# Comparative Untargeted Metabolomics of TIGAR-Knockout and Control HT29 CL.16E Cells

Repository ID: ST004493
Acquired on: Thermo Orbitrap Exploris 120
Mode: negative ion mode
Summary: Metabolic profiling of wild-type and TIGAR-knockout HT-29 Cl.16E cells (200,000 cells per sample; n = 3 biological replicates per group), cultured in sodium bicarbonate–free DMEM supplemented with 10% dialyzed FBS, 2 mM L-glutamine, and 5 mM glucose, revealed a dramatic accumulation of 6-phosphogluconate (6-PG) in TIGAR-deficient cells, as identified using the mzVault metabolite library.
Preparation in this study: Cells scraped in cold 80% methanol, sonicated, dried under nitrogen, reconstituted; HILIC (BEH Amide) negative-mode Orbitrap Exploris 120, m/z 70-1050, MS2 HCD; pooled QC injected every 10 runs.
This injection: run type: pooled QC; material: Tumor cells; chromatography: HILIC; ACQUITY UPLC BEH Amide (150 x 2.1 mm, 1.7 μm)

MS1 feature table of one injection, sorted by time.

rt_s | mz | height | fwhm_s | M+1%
316 | 309.8560 | 9.4e5 | 3 | -
316 | 174.9469 | 5.5e5 | 2 | -
316 | 309.1743 | 5.5e5 | 17 | -
316 | 182.9591 | 5.4e5 | 5 | -
316 | 384.8336 | 5.0e5 | 2 | -
316 | 288.9497 | 1.4e6 | 9 | -
316 | 95.9802 | 1.2e6 | 29 | -
316 | 98.9559 | 1.2e6 | 1 | -
316 | 336.8984 | 6.2e5 | 9 | -
316 | 388.8315 | 5.7e5 | 2 | -
317 | 265.1479 | 3.9e6 | 45 | -
317 | 195.9058 | 1.3e6 | 16 | -
317 | 171.0064 | 1.0e6 | 2 | -
317 | 390.8322 | 7.6e5 | 2 | -
317 | 310.8549 | 7.1e5 | 3 | -
317 | 387.8326 | 5.2e5 | 2 | -
317 | 192.9114 | 5.0e5 | 4 | -
317 | 353.1996 | 4.6e5 | 17 | -
317 | 314.8575 | 4.5e5 | 2 | -
317 | 297.1530 | 4.4e5 | 3 | 18
317 | 311.8563 | 4.3e5 | 3 | -
317 | 287.9533 | 4.1e5 | 6 | -
317 | 775.4643 | 6.1e5 | 2 | 43
317 | 662.3805 | 2.7e6 | 2 | 35
317 | 312.8555 | 1.1e6 | 3 | -
317 | 306.8570 | 7.6e5 | 3 | -
317 | 114.9363 | 7.0e5 | 12 | -
317 | 308.8553 | 5.4e5 | 2 | -
317 | 348.9020 | 4.9e5 | 2 | -
317 | 98.9642 | 4.3e5 | 2 | -
318 | 436.2119 | 1.3e6 | 2 | -
318 | 294.9617 | 6.0e5 | 2 | -
318 | 254.9187 | 4.2e5 | 1 | -
318 | 320.8277 | 6.3e5 | 2 | -
318 | 621.0852 | 5.3e5 | 3 | 21
319 | 164.9550 | 2.8e6 | 4 | -
319 | 456.8077 | 6.8e5 | 3 | -
319 | 218.9052 | 5.0e5 | 3 | -
319 | 336.8588 | 1.4e6 | 3 | -
319 | 236.8836 | 2.6e6 | 2 | -
319 | 183.9678 | 2.1e6 | 1 | -
319 | 89.0244 | 1.8e6 | 1 | -
319 | 179.8826 | 6.8e5 | 3 | -
319 | 254.8943 | 6.8e5 | 2 | -
319 | 176.9169 | 6.7e5 | 3 | -
319 | 276.8761 | 4.5e5 | 2 | -
320 | 112.9611 | 3.0e6 | 3 | -
320 | 183.9675 | 2.4e6 | 20 | -
320 | 259.8394 | 2.2e6 | 3 | -
320 | 98.9643 | 1.1e6 | 3 | -
320 | 97.9595 | 1.1e6 | 4 | -
320 | 195.9269 | 8.5e5 | 2 | -
320 | 664.0906 | 7.0e5 | 3 | 24
320 | 314.8612 | 4.4e5 | 3 | -
320 | 202.0788 | 2.0e6 | 5 | -
320 | 123.9021 | 1.5e6 | 18 | -
320 | 196.8853 | 1.2e6 | 3 | -
320 | 118.0510 | 7.3e5 | 2 | -
320 | 232.8833 | 4.9e5 | 3 | -
320 | 79.9573 | 4.4e5 | 3 | -
320 | 164.9549 | 2.8e6 | 1 | -
320 | 156.9268 | 2.1e6 | 3 | -
320 | 176.9334 | 1.0e6 | 4 | -
320 | 176.9416 | 4.5e5 | 2 | -
321 | 175.9370 | 1.5e6 | 4 | -
321 | 282.5580 | 5.6e5 | 5 | 30
321 | 210.9918 | 5.0e5 | 2 | -
321 | 91.0400 | 1.8e6 | 12 | -
321 | 436.2119 | 1.4e6 | 2 | 26
321 | 312.8556 | 7.8e5 | 2 | -
321 | 276.9511 | 5.2e5 | 4 | -
321 | 253.9143 | 2.0e6 | 2 | 19
321 | 254.9112 | 1.8e6 | 2 | -
321 | 330.8922 | 1.1e6 | 2 | 19
321 | 294.9617 | 7.0e5 | 2 | -
321 | 114.9363 | 6.4e5 | 2 | -
321 | 310.8549 | 5.9e5 | 2 | -
321 | 348.9020 | 5.6e5 | 2 | -
321 | 309.8560 | 4.7e5 | 2 | -
321 | 309.1743 | 4.5e5 | 12 | -
321 | 662.3806 | 3.7e6 | 2 | 33
321 | 88.9880 | 1.5e6 | 1 | -
321 | 238.9867 | 1.2e6 | 3 | -
321 | 587.0298 | 9.6e5 | 2 | -
321 | 246.9681 | 7.3e5 | 2 | -
321 | 157.0142 | 7.1e5 | 2 | -
321 | 775.4645 | 6.7e5 | 2 | 59
321 | 238.8701 | 6.5e5 | 4 | -
321 | 240.8708 | 6.2e5 | 4 | -
321 | 306.8570 | 5.1e5 | 2 | -
321 | 228.9575 | 5.0e5 | 2 | -
321 | 237.8712 | 4.8e5 | 4 | -
321 | 323.0287 | 4.3e5 | 3 | -
321 | 433.0950 | 4.3e5 | 2 | -
321 | 319.0162 | 4.3e5 | 9 | -
322 | 112.9611 | 2.8e6 | 4 | -
322 | 168.9909 | 8.6e5 | 2 | -
322 | 288.9497 | 8.1e5 | 7 | -
322 | 324.9455 | 6.3e5 | 2 | -
322 | 234.8722 | 4.9e5 | 4 | -
322 | 353.1996 | 4.6e5 | 4 | -
322 | 566.1234 | 4.3e6 | 5 | 23
322 | 78.9590 | 1.8e6 | 3 | -
322 | 311.1687 | 1.2e6 | 10 | -
322 | 297.1530 | 4.8e5 | 4 | -
322 | 192.9113 | 4.4e5 | 10 | -
322 | 88.9880 | 2.3e6 | 1 | -
322 | 216.9575 | 6.3e5 | 6 | -
322 | 588.1054 | 5.5e5 | 3 | -
323 | 273.8831 | 4.3e5 | 10 | -
323 | 172.9579 | 2.4e6 | 3 | -
323 | 232.9247 | 8.7e5 | 2 | -
323 | 292.0162 | 5.9e5 | 2 | -
323 | 182.9589 | 5.9e5 | 8 | -
323 | 336.8984 | 4.3e5 | 3 | -
323 | 294.9349 | 1.0e6 | 3 | -
323 | 74.0247 | 1.5e6 | 3 | -
323 | 195.9058 | 1.1e6 | 10 | -
323 | 325.1843 | 1.1e6 | 11 | -
324 | 164.9550 | 2.8e6 | 3 | -
324 | 353.0766 | 8.3e5 | 4 | -
324 | 138.9802 | 6.1e5 | 4 | -
324 | 120.9808 | 6.6e5 | 1 | -
324 | 300.0491 | 5.8e5 | 2 | -
324 | 89.0244 | 1.7e6 | 9 | -
324 | 174.9374 | 2.9e6 | 2 | -
324 | 443.0459 | 6.6e5 | 2 | -
324 | 481.0309 | 5.5e5 | 2 | -
324 | 269.9954 | 5.4e5 | 2 | -
324 | 365.9825 | 4.3e5 | 2 | -
325 | 421.0639 | 3.4e6 | 2 | 8
325 | 288.0059 | 1.4e6 | 2 | -
325 | 192.0180 | 1.3e6 | 2 | -
325 | 232.0105 | 1.2e6 | 3 | -
325 | 289.9950 | 8.6e5 | 2 | -
325 | 120.9809 | 8.1e5 | 2 | -
325 | 632.1002 | 7.1e5 | 2 | -
325 | 198.9582 | 6.8e5 | 2 | -
325 | 96.9696 | 4.1e6 | 3 | -
325 | 581.0867 | 7.1e5 | 3 | 22
325 | 82.9541 | 4.9e5 | 11 | -
325 | 574.1160 | 4.2e5 | 2 | -
325 | 164.9550 | 3.1e6 | 12 | -
325 | 130.0622 | 1.1e6 | 3 | -
326 | 212.8348 | 8.3e5 | 42 | -
326 | 209.0092 | 7.2e5 | 2 | -
326 | 165.0193 | 1.3e6 | 5 | -
326 | 205.1598 | 9.2e5 | 116 | -
326 | 121.0295 | 7.9e5 | 10 | -
326 | 133.0143 | 7.8e5 | 9 | -
326 | 283.1137 | 6.4e5 | 2 | -
326 | 146.0459 | 5.1e5 | 5 | -
326 | 95.9802 | 1.1e6 | 3 | -
326 | 208.0649 | 4.9e5 | 8 | -
326 | 190.9986 | 4.2e5 | 2 | -
327 | 154.9474 | 3.5e6 | 1 | -
327 | 593.1301 | 4.3e5 | 10 | -
327 | 196.9943 | 1.4e6 | 2 | -
327 | 182.9590 | 5.5e5 | 6 | -
327 | 514.3245 | 2.6e6 | 5 | 24
327 | 74.0247 | 1.4e6 | 6 | -
327 | 401.0873 | 9.9e5 | 5 | -
327 | 401.2400 | 9.5e5 | 5 | 21
327 | 627.4085 | 9.2e5 | 5 | 46
327 | 221.0307 | 6.2e5 | 5 | -
328 | 487.3054 | 5.7e5 | 4 | 28
328 | 172.9579 | 3.8e6 | 4 | -
328 | 96.9774 | 8.3e5 | 11 | -
328 | 256.9611 | 4.6e5 | 4 | -
328 | 154.9474 | 4.6e6 | 2 | -
328 | 292.0162 | 7.3e5 | 4 | -
328 | 91.0221 | 7.3e5 | 17 | -
329 | 121.0139 | 4.1e5 | 15 | -
329 | 232.9247 | 1.8e6 | 3 | -
329 | 210.9918 | 7.6e5 | 2 | -
329 | 117.0193 | 7.3e5 | 2 | -
329 | 292.8915 | 5.6e5 | 3 | -
329 | 155.9469 | 5.1e5 | 4 | -
329 | 336.8984 | 4.4e5 | 5 | -
329 | 196.9943 | 1.7e6 | 3 | -
329 | 178.9838 | 5.4e5 | 5 | -
329 | 173.9575 | 4.7e5 | 4 | -
329 | 73.0295 | 4.1e5 | 4 | -
329 | 95.9802 | 1.1e6 | 5 | -
330 | 116.9286 | 1.6e6 | 6 | -
330 | 272.8832 | 1.9e6 | 10 | -
330 | 354.0605 | 1.3e6 | 2 | 9
330 | 132.0302 | 7.2e5 | 3 | -
330 | 229.0119 | 6.3e5 | 3 | -
330 | 165.0193 | 6.2e5 | 2 | -
330 | 176.8953 | 4.4e5 | 10 | -
330 | 549.2961 | 3.2e6 | 1 | 22
330 | 312.8911 | 2.0e6 | 1 | -
330 | 662.3799 | 1.6e6 | 1 | 29
330 | 252.9242 | 1.4e6 | 1 | -
330 | 294.8805 | 1.1e6 | 1 | -
330 | 258.9501 | 6.4e5 | 1 | -
330 | 266.1513 | 6.3e5 | 11 | -
330 | 235.9133 | 5.4e5 | 1 | -
330 | 372.8571 | 4.7e5 | 1 | -
330 | 330.9017 | 4.4e5 | 1 | -
330 | 236.9105 | 4.3e5 | 1 | -
330 | 390.8677 | 4.2e5 | 1 | -
330 | 174.9469 | 4.7e6 | 2 | -
330 | 174.9374 | 3.6e6 | 1 | -
330 | 252.9148 | 2.5e6 | 1 | -
330 | 339.1991 | 7.9e5 | 10 | 25
330 | 436.2121 | 6.4e5 | 1 | -
330 | 348.9019 | 5.3e5 | 1 | -
330 | 330.8923 | 4.8e5 | 1 | -
330 | 334.0075 | 4.4e5 | 1 | -
331 | 314.8801 | 2.3e6 | 2 | -
331 | 89.0244 | 1.9e6 | 5 | -
331 | 629.1350 | 1.8e6 | 2 | 27
331 | 274.8722 | 1.3e6 | 2 | -
331 | 374.8461 | 1.1e6 | 1 | -
331 | 404.0500 | 5.1e5 | 1 | -
331 | 314.8712 | 4.7e5 | 1 | -
331 | 338.9156 | 4.4e5 | 2 | -
331 | 296.8695 | 2.0e6 | 2 | -
331 | 194.9274 | 1.3e6 | 1 | -
331 | 254.9040 | 6.1e5 | 2 | -
331 | 236.8933 | 5.9e5 | 2 | -
331 | 356.8608 | 4.3e5 | 2 | -
331 | 112.9611 | 2.9e6 | 5 | -
331 | 394.8458 | 1.1e6 | 2 | 12
331 | 98.9559 | 1.3e6 | 15 | -
331 | 197.8949 | 6.5e5 | 1 | -
332 | 268.9023 | 4.2e5 | 3 | -
332 | 154.9751 | 1.5e6 | 1 | -
332 | 198.9832 | 7.5e5 | 2 | -
332 | 98.9738 | 7.1e5 | 1 | -
332 | 194.9004 | 4.3e5 | 3 | -
332 | 178.8843 | 2.0e6 | 2 | -
332 | 197.8950 | 9.5e5 | 13 | -
332 | 480.1122 | 6.6e5 | 5 | -
333 | 194.9371 | 1.2e6 | 10 | -
333 | 145.0619 | 9.1e5 | 4 | -
333 | 182.9591 | 4.8e5 | 6 | -
333 | 341.1082 | 7.5e5 | 5 | -
333 | 252.9425 | 6.0e5 | 3 | -
333 | 176.9266 | 7.3e5 | 2 | -
334 | 252.9520 | 6.7e5 | 3 | -
334 | 184.9857 | 6.2e5 | 2 | -
334 | 554.7791 | 5.4e5 | 10 | -
334 | 254.9003 | 4.2e5 | 2 | -
334 | 174.9469 | 4.0e6 | 5 | -
334 | 216.9284 | 2.4e6 | 8 | -
334 | 610.1130 | 1.6e6 | 4 | 26
334 | 304.5529 | 6.1e5 | 4 | 29
334 | 333.0593 | 4.6e5 | 2 | -
334 | 166.9751 | 8.1e5 | 2 | -
334 | 376.9258 | 6.5e5 | 6 | -
335 | 488.8769 | 1.1e6 | 3 | -
335 | 203.0866 | 7.0e5 | 7 | -
335 | 474.9031 | 5.6e5 | 7 | -
335 | 80.9633 | 5.5e5 | 5 | -
335 | 634.7452 | 4.5e5 | 4 | -
335 | 154.9751 | 4.0e6 | 2 | -
335 | 412.8817 | 2.6e6 | 5 | -
335 | 210.9918 | 2.1e6 | 2 | 7
335 | 316.8690 | 8.9e5 | 5 | -
335 | 510.8591 | 8.5e5 | 5 | -
335 | 439.0854 | 8.0e5 | 5 | -
335 | 586.8542 | 7.6e5 | 3 | -
335 | 428.8557 | 7.3e5 | 4 | -
335 | 330.8794 | 6.1e5 | 6 | -
335 | 732.7224 | 6.1e5 | 4 | -
335 | 260.9391 | 5.0e5 | 4 | -
335 | 144.9674 | 4.7e5 | 2 | -
335 | 298.8585 | 4.6e5 | 4 | -
335 | 694.8028 | 4.1e5 | 3 | -
335 | 314.9054 | 3.8e6 | 6 | -
335 | 610.7998 | 2.4e6 | 6 | 7
335 | 202.0788 | 2.3e6 | 7 | 17
335 | 390.8996 | 2.1e6 | 4 | -
335 | 183.9675 | 1.9e6 | 2 | -
335 | 198.9833 | 1.7e6 | 3 | -
335 | 196.9757 | 1.2e6 | 1 | -
335 | 652.7560 | 8.7e5 | 9 | -
335 | 338.9156 | 5.6e5 | 2 | -
335 | 684.8309 | 4.9e5 | 3 | -
335 | 608.8362 | 4.8e5 | 3 | -
335 | 523.9990 | 4.1e5 | 2 | -
336 | 174.9469 | 4.1e6 | 10 | -
336 | 426.0216 | 3.2e6 | 3 | 12
336 | 98.9738 | 1.4e6 | 5 | -
336 | 198.9179 | 1.4e6 | 5 | -
336 | 760.0786 | 3.6e6 | 2 | 28
336 | 540.0537 | 2.3e6 | 2 | 13
336 | 858.0555 | 1.3e6 | 2 | 27
336 | 662.1019 | 2.4e6 | 2 | 29
336 | 91.0401 | 1.8e6 | 10 | -
336 | 80.9651 | 9.4e5 | 3 | -
337 | 152.9863 | 2.0e6 | 2 | -
337 | 259.0225 | 1.0e6 | 2 | -
337 | 632.7818 | 4.5e5 | 8 | -
337 | 182.9587 | 5.9e5 | 6 | -
337 | 194.9005 | 5.2e5 | 8 | -
338 | 164.9550 | 2.9e6 | 15 | -
338 | 178.8843 | 2.1e6 | 6 | -
338 | 74.0247 | 1.4e6 | 8 | -
338 | 534.8048 | 7.7e5 | 5 | -
338 | 182.9597 | 4.7e5 | 1 | -
338 | 183.9675 | 2.3e6 | 4 | -
338 | 104.0353 | 4.6e5 | 8 | -
339 | 154.9751 | 1.8e6 | 4 | -
339 | 252.9425 | 4.8e5 | 8 | -
340 | 474.8124 | 1.1e6 | 5 | 13
340 | 194.9275 | 1.1e6 | 4 | -
340 | 436.8274 | 7.6e5 | 6 | -
340 | 233.9574 | 6.6e5 | 3 | -
340 | 376.8351 | 5.8e5 | 15 | -
340 | 171.0063 | 1.1e6 | 1 | -
340 | 232.9431 | 6.0e5 | 2 | -
341 | 198.9833 | 5.6e5 | 2 | -
341 | 132.0303 | 4.4e5 | 11 | -
342 | 354.0717 | 3.9e6 | 2 | 9
342 | 256.0956 | 1.6e6 | 2 | 11
342 | 452.0489 | 1.2e6 | 2 | 9
342 | 168.0431 | 9.2e5 | 2 | -
342 | 318.0960 | 1.2e6 | 2 | 13
342 | 550.0263 | 7.6e5 | 2 | -
342 | 197.0221 | 7.2e5 | 2 | -
342 | 242.0800 | 6.6e5 | 2 | -
342 | 299.1014 | 4.3e5 | 2 | -
343 | 402.9944 | 2.1e6 | 3 | 12
343 | 337.0825 | 1.9e6 | 3 | 12
343 | 302.0518 | 1.8e6 | 3 | 13
343 | 418.0293 | 1.4e6 | 2 | -
343 | 295.9132 | 6.9e5 | 9 | -
343 | 320.0624 | 1.9e6 | 3 | 15
343 | 240.0514 | 5.4e5 | 3 | 21
344 | 114.9363 | 6.3e5 | 2 | -
344 | 198.9833 | 5.4e5 | 3 | -
344 | 325.9238 | 5.0e5 | 7 | -
344 | 394.9781 | 4.4e5 | 3 | -
344 | 194.9058 | 3.1e6 | 4 | -
344 | 154.9751 | 1.3e6 | 3 | -
344 | 191.0197 | 1.2e6 | 4 | -
345 | 259.0224 | 1.1e6 | 2 | -
345 | 441.0326 | 4.6e5 | 3 | -
345 | 154.9751 | 1.3e6 | 2 | -
345 | 114.9363 | 6.4e5 | 3 | -
346 | 394.8458 | 1.7e6 | 15 | -
346 | 112.9611 | 3.1e6 | 18 | -
346 | 218.9465 | 1.6e6 | 6 | -
347 | 91.0220 | 7.2e5 | 4 | -
347 | 182.9591 | 5.2e5 | 10 | -
347 | 198.9833 | 5.0e5 | 3 | -
347 | 292.9470 | 4.2e5 | 4 | -
347 | 98.9559 | 9.7e5 | 2 | -
347 | 314.8714 | 5.7e5 | 11 | -
347 | 182.9595 | 5.3e5 | 6 | -
348 | 111.0088 | 7.2e5 | 59 | -
348 | 154.9751 | 1.1e6 | 4 | -
348 | 254.9042 | 5.3e5 | 14 | -
348 | 98.9559 | 1.0e6 | 9 | -
348 | 338.9157 | 8.2e5 | 29 | -
348 | 237.9023 | 5.0e5 | 14 | -
349 | 436.8021 | 5.1e5 | 9 | -
349 | 356.8608 | 6.8e5 | 11 | -
349 | 454.8127 | 5.4e5 | 10 | -
350 | 198.9833 | 5.1e5 | 3 | -
350 | 296.8695 | 3.7e6 | 27 | -
350 | 121.0139 | 4.2e5 | 8 | -
350 | 176.9360 | 4.2e6 | 12 | -
350 | 114.9363 | 5.5e5 | 4 | -
350 | 315.8796 | 5.5e5 | 26 | -
351 | 314.8801 | 4.6e6 | 26 | -
351 | 259.0225 | 3.4e6 | 2 | 7
351 | 274.8723 | 2.1e6 | 44 | -
351 | 89.0244 | 1.9e6 | 11 | -
351 | 480.9817 | 5.0e5 | 2 | -
351 | 196.8948 | 2.6e6 | 4 | -
351 | 356.9986 | 5.1e5 | 2 | -
351 | 95.9802 | 1.1e6 | 5 | -
351 | 88.9880 | 4.6e5 | 9 | -
352 | 130.9312 | 9.2e5 | 42 | -
352 | 154.9751 | 8.2e5 | 10 | -
352 | 179.0561 | 6.2e5 | 2 | -
352 | 439.0759 | 4.3e5 | 10 | -
353 | 89.0244 | 1.9e6 | 5 | -
354 | 74.1186 | 5.7e5 | 1 | -
354 | 114.9363 | 5.6e5 | 3 | -
354 | 765.0414 | 1.6e6 | 4 | 30
354 | 671.0559 | 1.2e6 | 3 | 68
354 | 214.9419 | 5.7e5 | 19 | -
354 | 334.0263 | 8.6e5 | 4 | 33
354 | 305.0688 | 8.4e5 | 4 | -
354 | 304.0610 | 6.9e5 | 3 | -
354 | 74.1187 | 6.3e5 | 2 | -
354 | 198.9833 | 5.7e5 | 2 | -
354 | 787.0234 | 4.3e5 | 5 | 37
355 | 611.1447 | 4.1e6 | 4 | 22
355 | 333.0286 | 1.8e6 | 4 | 23
355 | 689.0464 | 5.4e5 | 4 | 30
355 | 112.9611 | 3.0e6 | 9 | -
356 | 116.9285 | 1.2e6 | 13 | -
356 | 306.0402 | 1.0e6 | 4 | 14
